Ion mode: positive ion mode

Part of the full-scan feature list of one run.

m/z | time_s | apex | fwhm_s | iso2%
305.662 | 391 | 1.6e4 | 3 | -
548.370 | 391 | 1.4e4 | 3 | -
251.642 | 391 | 1.2e4 | 4 | -
570.352 | 391 | 5.0e3 | 3 | -
494.317 | 391 | 4.8e3 | 12 | -
586.240 | 391 | 2.7e3 | 4 | -
480.705 | 392 | 2.1e4 | 3 | -
629.313 | 392 | 1.7e4 | 8 | -
457.203 | 392 | 9.0e3 | 4 | -
533.388 | 392 | 7.2e3 | 4 | -
481.535 | 392 | 5.6e3 | 3 | -
301.610 | 392 | 5.5e3 | 6 | -
278.604 | 392 | 5.1e3 | 4 | -
480.817 | 392 | 4.9e3 | 2 | -
363.319 | 392 | 4.5e3 | 3 | -
268.633 | 392 | 4.4e3 | 4 | -
782.565 | 392 | 3.2e3 | 4 | -
300.991 | 392 | 7.0e3 | 5 | -
298.347 | 392 | 2.7e3 | 3 | -
539.279 | 393 | 5.8e3 | 4 | -
621.293 | 393 | 4.3e3 | 4 | -
612.321 | 393 | 3.7e3 | 8 | -
482.313 | 393 | 2.1e4 | 3 | -
273.166 | 393 | 9.5e3 | 4 | -
399.177 | 393 | 7.1e3 | 3 | 15
259.153 | 393 | 3.7e3 | 3 | -
271.650 | 393 | 2.9e3 | 2 | -
322.631 | 393 | 1.6e4 | 11 | -
406.277 | 393 | 1.3e4 | 3 | -
489.280 | 393 | 1.1e4 | 3 | -
314.642 | 393 | 6.5e3 | 11 | -
490.284 | 393 | 6.2e3 | 4 | -
411.093 | 393 | 6.1e3 | 3 | 25
644.262 | 393 | 4.9e3 | 11 | -
637.265 | 393 | 3.9e3 | 5 | -
331.128 | 393 | 3.8e3 | 6 | -
253.633 | 393 | 3.6e3 | 3 | -
628.289 | 393 | 3.2e3 | 4 | -
319.136 | 393 | 3.1e3 | 6 | -
361.234 | 393 | 1.4e4 | 31 | -
289.658 | 393 | 1.3e4 | 6 | -
623.298 | 393 | 1.2e4 | 10 | -
414.358 | 393 | 9.5e3 | 4 | -
790.556 | 393 | 4.7e3 | 5 | -
301.140 | 393 | 4.5e3 | 5 | -
514.306 | 393 | 3.3e3 | 4 | -
255.942 | 394 | 4.3e3 | 4 | -
229.139 | 394 | 2.9e3 | 7 | -
746.525 | 394 | 3.7e3 | 3 | -
274.656 | 395 | 1.6e4 | 4 | -
594.309 | 395 | 2.9e3 | 2 | -
283.661 | 395 | 2.8e3 | 5 | -
342.335 | 395 | 1.8e4 | 3 | -
562.244 | 395 | 4.6e3 | 7 | -
702.501 | 396 | 5.2e3 | 3 | -
512.307 | 396 | 1.7e4 | 3 | -
326.378 | 396 | 5.6e3 | 3 | -
491.785 | 396 | 4.2e3 | 3 | -
239.966 | 396 | 3.5e3 | 6 | -
824.535 | 396 | 2.9e3 | 3 | -
461.230 | 396 | 7.4e3 | 4 | -
489.361 | 396 | 5.7e3 | 36 | -
448.323 | 396 | 3.6e3 | 4 | -
507.328 | 397 | 1.0e4 | 2 | -
658.473 | 397 | 6.4e3 | 3 | -
165.991 | 397 | 5.3e3 | 4 | -
244.648 | 397 | 3.9e3 | 2 | -
501.231 | 397 | 3.7e3 | 4 | -
365.304 | 397 | 2.7e3 | 3 | -
270.609 | 397 | 1.0e4 | 5 | -
565.255 | 397 | 7.6e3 | 5 | -
965.562 | 397 | 6.7e3 | 3 | 28
502.764 | 397 | 5.0e3 | 3 | -
390.277 | 397 | 4.3e3 | 3 | -
464.814 | 398 | 2.4e4 | 2 | -
292.300 | 398 | 2.2e4 | 4 | -
482.234 | 398 | 1.7e4 | 4 | -
243.644 | 398 | 1.6e4 | 4 | -
443.247 | 398 | 1.4e4 | 4 | -
441.205 | 398 | 8.5e3 | 3 | -
520.235 | 398 | 7.9e3 | 4 | 51
310.309 | 398 | 7.8e3 | 4 | -
465.713 | 398 | 6.6e3 | 2 | -
446.304 | 398 | 6.5e3 | 4 | -
440.410 | 398 | 4.9e3 | 3 | -
518.321 | 398 | 4.2e3 | 3 | -
592.327 | 398 | 3.9e3 | 3 | -
279.609 | 398 | 2.8e3 | 4 | -
414.356 | 398 | 2.4e4 | 3 | -
525.312 | 398 | 1.3e4 | 3 | -
614.446 | 398 | 7.1e3 | 3 | -
505.321 | 398 | 5.3e3 | 3 | -
548.609 | 398 | 1.2e4 | 2 | -
586.327 | 398 | 8.5e3 | 3 | -
655.328 | 398 | 5.3e3 | 3 | -
285.674 | 398 | 5.0e3 | 3 | -
780.512 | 398 | 5.0e3 | 3 | -
528.341 | 399 | 1.0e4 | 3 | -
632.322 | 399 | 8.1e3 | 3 | -
335.638 | 399 | 3.6e3 | 4 | -
